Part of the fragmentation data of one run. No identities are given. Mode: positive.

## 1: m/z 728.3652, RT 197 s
medium, 10 to 30%: 726.4186 726.3590 718.5614 667.3389 594.2417 488.7803 480.2049 456.7478 437.2739 361.2074 346.1901 299.2018 277.1204 274.0898 242.1823 187.0712 168.0684
strong, 30 to 70%: 646.8285 646.3236 581.3075 230.1167
very strong, over 70%: 728.3615

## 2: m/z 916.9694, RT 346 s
strong, 30 to 70%: 911.3779 846.5879 777.3654 752.7549 735.8937 685.3936 660.0120 614.4199 538.9205 512.2450 420.2613 281.2186 265.1016 252.2560 120.0786 107.9665
very strong, over 70%: 808.2274 490.2617 377.1882 367.1967 342.2039 264.0993

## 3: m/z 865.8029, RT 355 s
medium, 10 to 30%: 811.5931 808.0010 803.4924 724.1896 702.3696 618.9118 607.6384 606.5853 603.5292 563.9020 550.0995 455.1639 454.1618 437.1885 430.2306 381.1870 323.9243 313.2657 216.1065 175.0279 129.1216
very strong, over 70%: 453.1671

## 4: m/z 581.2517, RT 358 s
medium, 10 to 30%: 517.2134 489.1323 453.1694 443.0742 439.2067 438.1961 434.0198 421.0071 398.8960 366.7257 331.1193 329.0102 323.8991 303.1278 278.8200 251.0481 203.0710 191.0038 184.0650 135.0037 124.0803
very strong, over 70%: 437.1911

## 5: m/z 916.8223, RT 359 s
strong, 30 to 70%: 897.0373 878.9285 644.3707 625.7256 586.3023 580.8374 527.6732 453.2627 430.0739 366.1360 343.2061 262.1450 261.1457 228.1280 211.0515 150.0603 86.0972
very strong, over 70%: 509.7765 440.2419 249.1242 243.1281 174.0588

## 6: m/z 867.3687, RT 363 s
weak, up to 10%: 698.8332 604.5341 572.2833 489.1936 456.1633 454.2315 453.2439 437.2323 437.1935 410.3317 373.9250 313.1951 300.1895 261.7812 204.0977 187.1402 136.0788 119.0481 84.0837
medium, 10 to 30%: 455.1661
strong, 30 to 70%: 454.1691
very strong, over 70%: 453.1661

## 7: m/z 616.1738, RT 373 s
medium, 10 to 30%: 614.1650 559.1773 558.1633 512.1536 435.9562 431.3612 375.0486 338.2725 337.3595 283.0183 267.1446 256.0908 246.0713 204.0524 163.0021 161.1257 135.0038 125.1055 123.1123
strong, 30 to 70%: 616.1801 437.1990
very strong, over 70%: 337.2730

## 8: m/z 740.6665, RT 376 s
weak, up to 10%: 626.3068 548.0958 509.3315 323.1551 86.0934
medium, 10 to 30%: 576.2607 540.3004 440.2329 361.2715 358.1685 341.1446 334.9062 328.1270 325.2598 268.8006 249.0737 230.1106 184.0729 143.1208 130.0501
strong, 30 to 70%: 438.1967
very strong, over 70%: 437.1923

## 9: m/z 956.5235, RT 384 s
weak, up to 10%: 649.9588 566.3185 546.2751 545.3633 544.3353 544.2581 543.4617 485.2625 484.2516 482.3181 359.2522 331.1954 321.1752 299.1952 259.8359 173.0296 146.9803 123.1167 104.1059
medium, 10 to 30%: 543.3232 483.2442
very strong, over 70%: 542.3198

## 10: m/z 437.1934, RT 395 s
weak, up to 10%: 413.8792 401.1663 360.3015 271.1264 264.2735 259.0898 243.0309 209.0779 207.1049 135.0061
medium, 10 to 30%: 385.8078 349.2672 303.1257 265.2730 254.1348 251.1552 241.0979 229.0807 169.0519 143.0282 138.0745
very strong, over 70%: 437.1905

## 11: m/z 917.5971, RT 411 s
weak, up to 10%: 545.3447 544.3337 483.3576 483.3180 482.3165 482.2617 480.3781 463.2976 440.3143 438.3471 420.2949 419.2502 308.2995 155.0094
medium, 10 to 30%: 482.3559 481.3081 462.2954 439.3008 340.2925 339.2881
strong, 30 to 70%: 438.2977
very strong, over 70%: 480.3071

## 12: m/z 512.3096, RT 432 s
weak, up to 10%: 510.3657 396.2050 247.2359 232.0359 214.9888 211.0487 199.0320 184.0736 136.1171 135.1194 109.1076 104.1100 81.0762
medium, 10 to 30%: 340.2917 176.9936 173.0192 155.0287 140.0682 123.0396 98.9855
strong, 30 to 70%: 469.2692
very strong, over 70%: 339.2873

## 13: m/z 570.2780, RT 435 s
weak, up to 10%: 511.2927 485.2843 355.8927 272.2536 271.2050 198.9730
medium, 10 to 30%: 533.3370 484.2494 483.3506 466.2460 425.1779 336.1119 255.1563 254.0335 227.1967 184.0716 154.0698 151.0228 127.0406 124.9377
very strong, over 70%: 483.2422 465.2317

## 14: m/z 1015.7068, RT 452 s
weak, up to 10%: 572.3729 569.1545 552.3293 552.2981 549.2917 548.3575 547.3519 532.3750 524.3607 514.2930 491.2498 488.3044 443.2447 198.0461 168.0713
medium, 10 to 30%: 552.3945 548.2997 546.3566 466.3282 104.1081
strong, 30 to 70%: 551.3917
very strong, over 70%: 550.3845

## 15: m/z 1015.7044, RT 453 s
medium, 10 to 30%: 816.5854 623.6198 552.3807 552.3231 550.3007 547.3550 546.3514 511.2972 510.2968 489.2998 455.2823 449.2410 445.2592 435.2057 414.2762 302.8688 240.8329 207.9873 184.0764
strong, 30 to 70%: 551.3857 548.2929
very strong, over 70%: 550.3875

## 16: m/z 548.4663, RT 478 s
weak, up to 10%: 226.9465 195.0139 168.0325 167.0393 149.0117 135.0061 119.0894 106.0849 88.0728
medium, 10 to 30%: 447.3569 340.3528 305.2567 305.2011 271.2828 221.1798 197.0819 184.0813 161.0612 75.0615
strong, 30 to 70%: 219.1730
very strong, over 70%: 548.4653 270.2792

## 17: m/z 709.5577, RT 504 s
weak, up to 10%: 564.3401 539.3684 407.1653 403.1479 381.2843 379.3534 350.2122 343.2454 253.9006 245.8501 185.0710 184.1137 183.9977 163.9171 160.0336 93.0727
medium, 10 to 30%: 380.2835 354.2687 349.2096 184.0736
strong, 30 to 70%: 379.2811
very strong, over 70%: 353.2651

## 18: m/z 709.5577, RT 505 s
weak, up to 10%: 705.5870 564.3317 530.3983 525.3889 503.2936 441.3061 380.3402 366.2539 364.1607 349.2635 247.0702 233.0149 184.1055 125.0010 121.0739
medium, 10 to 30%: 380.2846 355.2731 354.2693 349.2066
strong, 30 to 70%: 184.0723
very strong, over 70%: 379.2799 353.2644

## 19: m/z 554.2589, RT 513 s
medium, 10 to 30%: 550.6169 543.7580 497.2774 433.4277 419.1828 382.4570 353.1527 344.2365 341.1086 335.2959 315.1190 284.7664 270.0570 217.0454 201.0815 155.0137 150.0861 138.9073 133.9686 123.0792 120.0885
very strong, over 70%: 554.2582

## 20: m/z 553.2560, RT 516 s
medium, 10 to 30%: 518.5525 492.2897 419.1776 378.6683 378.3163 369.3227 367.1903 345.8354 289.9289 281.2151 161.0788 157.0623 136.0799 135.0753 134.9945 133.0866 133.0682 132.9880 131.0829 124.9365 120.0894
very strong, over 70%: 553.2538

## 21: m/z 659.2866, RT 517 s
weak, up to 10%: 638.3146 607.7709 584.2509 582.2466 581.7866 529.3004 526.1834 479.2600 471.1133 463.2289 432.0138 337.0128 283.8549 184.0716 164.9290 162.0568 155.0138 152.0850 85.1004
medium, 10 to 30%: 639.3094 583.2506
very strong, over 70%: 659.2859

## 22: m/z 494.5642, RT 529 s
weak, up to 10%: 441.2147 429.4644 407.3740 401.3420 363.1742 330.1077 314.9077 308.1064 300.1900 299.1920 284.1835 248.1590 243.3040 236.1726 202.1601 202.1248 187.0792 186.0773 165.0900 134.9993
medium, 10 to 30%: 307.1076
very strong, over 70%: 494.5626

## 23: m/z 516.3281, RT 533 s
medium, 10 to 30%: 457.3112 405.2086 404.2936 404.2085 344.1769 269.1527 267.1413 266.1386 266.1088 260.0728 230.1159 220.1329 207.0990 205.0843 202.1227 163.1124 149.0576 148.1174 107.0475
strong, 30 to 70%: 456.3035
very strong, over 70%: 516.3290 248.1252

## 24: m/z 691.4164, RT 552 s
medium, 10 to 30%: 689.3510 687.4045 552.5227 512.4270 490.3561 465.2253 416.2449 378.3170 357.2295 335.3001 330.1583 280.1283 238.1411 234.0815 203.1506 191.1086 175.1307 151.0597 151.0132 128.9524
strong, 30 to 70%: 184.0706
very strong, over 70%: 691.4160

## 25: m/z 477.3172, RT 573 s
weak, up to 10%: 474.4075 433.3666 364.1689 363.2514 343.2254 324.7805 253.1538 229.1383 210.1143 97.0282
medium, 10 to 30%: 464.5140 366.1977 307.1043 254.0814 253.0664 251.0517 189.1433 155.0636 154.0530
strong, 30 to 70%: 365.1886 153.0537
very strong, over 70%: 477.3191

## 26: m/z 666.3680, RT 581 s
weak, up to 10%: 646.2972 626.8658 465.5428 454.1320 342.0425 273.1306 223.0489 213.1643 175.0176 159.0821 147.1131 122.0890
medium, 10 to 30%: 623.3140 565.2510 510.1915 335.1780 280.1099 279.1165 215.1520
strong, 30 to 70%: 622.3181 509.1856
very strong, over 70%: 621.3118

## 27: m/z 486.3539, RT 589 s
weak, up to 10%: 429.2713 387.2729 376.2370 361.1801 345.1624 305.1173 278.1893 270.2170 262.1031 242.9562 223.1172 202.1143 196.0838 195.1135 176.1102 172.0423 166.1180 90.9179 79.0536
medium, 10 to 30%: 375.2342
strong, 30 to 70%: 374.2296
very strong, over 70%: 486.3532

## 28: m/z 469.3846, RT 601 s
weak, up to 10%: 467.8442 467.5003 466.5050 461.8225 442.2506 385.1719 337.1042 312.2850 284.3073 226.2793 213.1999 65.9121
medium, 10 to 30%: 467.3627 331.2571 270.2729 244.2661 243.2512 242.2498 187.0955 128.9523 109.1035
very strong, over 70%: 469.3856

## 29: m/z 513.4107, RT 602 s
weak, up to 10%: 511.5745 511.2544 510.3514 510.3154 505.6066 492.5493 458.3856 437.2440 287.3186 285.1493 283.3177 270.2795 265.9730 255.2771 254.2998 254.2759 238.9269 233.1061 177.0695 133.0798
medium, 10 to 30%: 510.5599
very strong, over 70%: 513.4110

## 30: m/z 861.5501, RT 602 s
medium, 10 to 30%: 859.5298 733.5005 732.4136 731.4155 721.4963 693.4789 638.2983 637.2906 620.2964 583.3583 582.2356 528.3052 416.1725 226.9466 137.0627
strong, 30 to 70%: 675.3506 581.2339 563.2270 527.2972 472.2378
very strong, over 70%: 471.2403 415.1734

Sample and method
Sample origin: Homo sapiens
Acquired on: maXis
Preparation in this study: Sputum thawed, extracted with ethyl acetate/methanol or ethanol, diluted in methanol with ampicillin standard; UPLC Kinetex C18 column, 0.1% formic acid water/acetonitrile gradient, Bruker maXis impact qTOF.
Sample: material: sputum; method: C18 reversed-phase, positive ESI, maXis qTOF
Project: Cross Sectional CF Sputum Samples
Accession: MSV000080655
